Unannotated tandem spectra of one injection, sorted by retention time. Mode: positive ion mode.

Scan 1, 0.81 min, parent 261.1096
dominant (over 25%): 261.107 | intermediate (5 to 25%): 191.044,259.108 | minor (up to 5%): 189.038,196.999,209.110,215.079,216.127,216.994,219.066,219.090

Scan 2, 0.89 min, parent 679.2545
dominant (over 25%): 337.103,365.137 | intermediate (5 to 25%): 338.110,366.143 | minor (up to 5%): 366.034,367.121

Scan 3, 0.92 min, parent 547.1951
dominant (over 25%): 337.106,338.111 | intermediate (5 to 25%): 233.080,338.059 | minor (up to 5%): 143.107,157.086,233.139,234.080,414.285

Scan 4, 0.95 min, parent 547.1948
dominant (over 25%): 337.108 | intermediate (5 to 25%): 233.079,338.104,339.091 | minor (up to 5%): 99.034,206.986,233.041,234.089,317.111,318.997,416.053

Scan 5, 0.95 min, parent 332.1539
dominant (over 25%): 149.060 | intermediate (5 to 25%): 105.036,106.025,128.072,149.020,150.061,162.064,175.034,183.072,196.998,233.090,279.074,284.093,295.194,329.083,330.125 | minor (up to 5%): 111.112,149.185,199.064,219.055

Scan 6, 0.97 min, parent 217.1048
dominant (over 25%): 217.104 | intermediate (5 to 25%): 105.034,106.040,113.056,157.087,180.005,183.104,197.003

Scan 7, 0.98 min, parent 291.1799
dominant (over 25%): 157.085 | intermediate (5 to 25%): 149.055,157.058,214.982,217.040,223.099,228.998,239.008,247.061,265.055,288.161 | minor (up to 5%): 289.106

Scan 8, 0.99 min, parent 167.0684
dominant (over 25%): 167.071 | intermediate (5 to 25%): 81.073,84.946,105.036,122.025,125.988,139.061,143.999

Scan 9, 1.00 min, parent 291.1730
dominant (over 25%): 157.083 | intermediate (5 to 25%): 85.909,145.049,145.080,158.042,158.086,169.012,215.002,230.071,237.148,283.008,284.999,289.146

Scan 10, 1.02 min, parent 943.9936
dominant (over 25%): 943.980 | intermediate (5 to 25%): 177.116,261.090,299.878,308.944,405.050,423.901,480.441,495.186,511.076,629.092,630.211,668.210,883.143 | minor (up to 5%): 539.258

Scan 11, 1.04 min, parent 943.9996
dominant (over 25%): 199.081,551.145,565.959,617.310,635.040,734.814,740.825,764.624,822.821 | intermediate (5 to 25%): 323.001,598.047,923.042

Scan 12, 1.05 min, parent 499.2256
dominant (over 25%): 261.108,365.135,366.131 | intermediate (5 to 25%): 119.055,157.093,212.980,221.025,233.038,233.072,249.050,262.115,289.102,305.053,325.210,325.229,337.089,337.111,337.211,338.117,342.924,365.035,365.059,366.089,367.065,379.115,386.978,392.824,469.062

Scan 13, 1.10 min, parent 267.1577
dominant (over 25%): 85.104,233.169,245.050

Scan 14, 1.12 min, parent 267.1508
dominant (over 25%): 249.154,267.153 | intermediate (5 to 25%): 99.078,106.038,179.971,180.005,208.052,211.120,219.080,228.013,249.068,265.145

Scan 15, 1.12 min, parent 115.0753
dominant (over 25%): 115.075 | intermediate (5 to 25%): 97.062

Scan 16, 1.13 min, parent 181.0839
dominant (over 25%): 121.054,131.966,159.964 | intermediate (5 to 25%): 163.117

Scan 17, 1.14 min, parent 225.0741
dominant (over 25%): 125.105,155.109,167.050,202.003,208.149,219.119

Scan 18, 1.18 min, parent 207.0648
dominant (over 25%): 163.124,207.063 | intermediate (5 to 25%): 190.125 | minor (up to 5%): 140.875

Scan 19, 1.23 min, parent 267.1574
dominant (over 25%): 267.156 | intermediate (5 to 25%): 119.084,214.019,243.036,244.027,251.077 | minor (up to 5%): 165.020

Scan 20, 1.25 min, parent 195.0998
dominant (over 25%): 81.052,89.039,95.036,177.128 | intermediate (5 to 25%): 171.964

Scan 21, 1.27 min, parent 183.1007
dominant (over 25%): 183.097 | intermediate (5 to 25%): 90.949,101.055,123.098,125.013,125.067,125.943,149.087,156.963,159.968,164.116,172.975,177.984,178.992 | minor (up to 5%): 156.062,176.990

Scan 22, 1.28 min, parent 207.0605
dominant (over 25%): 105.021,105.035,191.053

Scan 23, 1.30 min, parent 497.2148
dominant (over 25%): 337.104 | intermediate (5 to 25%): 200.993,261.061,261.115,262.116,297.037,334.989,338.048,338.105,339.113,365.139,462.294 | minor (up to 5%): 125.071,168.078,195.042,261.089,312.216,312.256,314.069,336.974,338.981,339.660,341.034,351.135,365.089,381.100,469.092,475.222

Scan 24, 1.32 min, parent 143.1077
dominant (over 25%): 125.095,143.105 | intermediate (5 to 25%): 97.101,107.078,125.061

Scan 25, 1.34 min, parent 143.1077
dominant (over 25%): 125.096,143.105 | intermediate (5 to 25%): 85.065,97.103,107.072,107.089,108.093,126.100 | minor (up to 5%): 101.056,128.127

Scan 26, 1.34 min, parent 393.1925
dominant (over 25%): 233.079 | intermediate (5 to 25%): 183.097,234.088,391.201 | minor (up to 5%): 150.044,157.071,181.089,184.103,217.061,226.100,231.041,232.793,232.986,233.128,233.207,234.015,234.037,235.072,235.737,246.079,249.098,251.002,253.059,261.105,267.050,279.155,290.163,332.756

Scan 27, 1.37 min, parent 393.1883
dominant (over 25%): 233.079 | intermediate (5 to 25%): 183.100,234.082 | minor (up to 5%): 143.113,199.040,207.099,214.960,227.099,232.921,234.041,234.945,252.123,269.024,273.180,277.218,280.062

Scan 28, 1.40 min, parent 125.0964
dominant (over 25%): 95.049,107.079,109.879

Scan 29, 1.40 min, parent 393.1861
dominant (over 25%): 233.079,234.082 | intermediate (5 to 25%): 149.005,183.029,183.104,233.024,234.043,263.079 | minor (up to 5%): 184.090,217.057,231.876,232.909,235.064,235.085,235.141,253.045,257.054,267.189,275.095,281.136,305.211,320.965,360.961

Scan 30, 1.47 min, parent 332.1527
dominant (over 25%): 149.061,150.062 | intermediate (5 to 25%): 105.027,151.068,177.088,178.090,272.014,315.131,316.097,332.155 | minor (up to 5%): 177.881,314.838

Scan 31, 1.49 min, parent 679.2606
dominant (over 25%): 337.102,365.135 | intermediate (5 to 25%): 338.110,365.059,366.139 | minor (up to 5%): 182.901,200.953,367.131

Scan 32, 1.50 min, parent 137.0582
dominant (over 25%): 137.061 | intermediate (5 to 25%): 137.023,137.088

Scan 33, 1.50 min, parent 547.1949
dominant (over 25%): 337.105 | intermediate (5 to 25%): 233.075,338.109,339.113 | minor (up to 5%): 336.128,340.107,427.123,545.147

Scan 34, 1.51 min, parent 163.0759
dominant (over 25%): 105.034,163.076

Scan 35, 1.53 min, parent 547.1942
dominant (over 25%): 337.106 | intermediate (5 to 25%): 233.076,338.106 | minor (up to 5%): 339.112,379.021,417.100

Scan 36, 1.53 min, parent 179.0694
dominant (over 25%): 179.068 | intermediate (5 to 25%): 95.058,105.037,133.005,150.017,161.098

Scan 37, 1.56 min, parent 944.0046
dominant (over 25%): 271.070,317.077,337.105,338.120,338.983,381.109,389.955,482.026,565.956,570.879,667.071,865.114,903.000,931.142,941.694 | intermediate (5 to 25%): 196.928

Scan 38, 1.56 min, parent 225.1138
dominant (over 25%): 157.085,225.111 | intermediate (5 to 25%): 121.107,135.082,166.112,167.107,167.144,207.096,209.123

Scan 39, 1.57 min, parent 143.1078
dominant (over 25%): 97.100,107.089,125.094,143.112 | intermediate (5 to 25%): 79.057,84.962,107.071

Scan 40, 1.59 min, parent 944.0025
dominant (over 25%): 267.054,334.051,412.359,518.972,567.078,577.754,645.428,682.820,691.875,803.125

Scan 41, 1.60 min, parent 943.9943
dominant (over 25%): 943.983 | intermediate (5 to 25%): 225.121,298.975,337.104,426.363,537.549,591.959,628.133,677.100,857.919,902.011 | minor (up to 5%): 123.164

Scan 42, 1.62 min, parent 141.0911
dominant (over 25%): 97.066,113.098,141.093 | intermediate (5 to 25%): 95.052,95.071,113.964,124.082 | minor (up to 5%): 123.873

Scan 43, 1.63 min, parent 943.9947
dominant (over 25%): 943.990 | intermediate (5 to 25%): 210.976,296.998,300.215,337.114,350.070,391.900,448.236,450.978,456.120,480.826,519.082,590.259,606.955,719.181,734.043,813.154,845.206 | minor (up to 5%): 423.517,544.878,575.924,791.988

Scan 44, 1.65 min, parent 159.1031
dominant (over 25%): 141.094 | intermediate (5 to 25%): 89.062,90.980,97.064,113.098,114.097,123.015,123.083,141.048,141.064,142.094 | minor (up to 5%): 123.042,141.168

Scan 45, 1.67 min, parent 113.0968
dominant (over 25%): 113.101 | intermediate (5 to 25%): 113.058

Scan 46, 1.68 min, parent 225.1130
dominant (over 25%): 225.111 | intermediate (5 to 25%): 123.036,199.023,207.141,209.159 | minor (up to 5%): 127.116

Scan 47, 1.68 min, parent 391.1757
dominant (over 25%): 233.080 | intermediate (5 to 25%): 149.031,233.005,233.043,234.080,347.192,352.172,357.164 | minor (up to 5%): 106.038,153.065,181.086,205.092,207.093,221.117,233.982,247.199,267.027,279.117,303.115,307.080,321.165,330.084,346.152,377.291,389.115

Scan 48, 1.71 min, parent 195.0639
dominant (over 25%): 195.066 | minor (up to 5%): 192.987

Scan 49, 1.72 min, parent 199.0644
dominant (over 25%): 95.048,155.061,158.965,164.062,173.077

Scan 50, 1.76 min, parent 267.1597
dominant (over 25%): 168.978,177.089,195.105,227.076,245.026,247.250,250.140,265.155

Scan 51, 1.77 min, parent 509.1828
dominant (over 25%): 337.060,337.105,338.104 | intermediate (5 to 25%): 149.059,211.039,225.111,230.050,232.256,233.067,234.090,244.969,252.042,265.149,269.105,295.230,297.018,299.147,322.193,336.803,337.018,338.059,338.959,339.089,342.066,346.018,365.150,465.116,507.185

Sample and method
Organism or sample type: Homo sapiens
Instrument: maXis
Study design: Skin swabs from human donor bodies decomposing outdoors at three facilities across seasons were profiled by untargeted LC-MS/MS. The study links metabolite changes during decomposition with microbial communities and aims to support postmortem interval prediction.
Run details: clinical group: deceased; extract: 80% methanol; method: reverse phase C18, positive ESI, maXis II; treatment: decomposition of donor body outdoors; material: skin swab
Data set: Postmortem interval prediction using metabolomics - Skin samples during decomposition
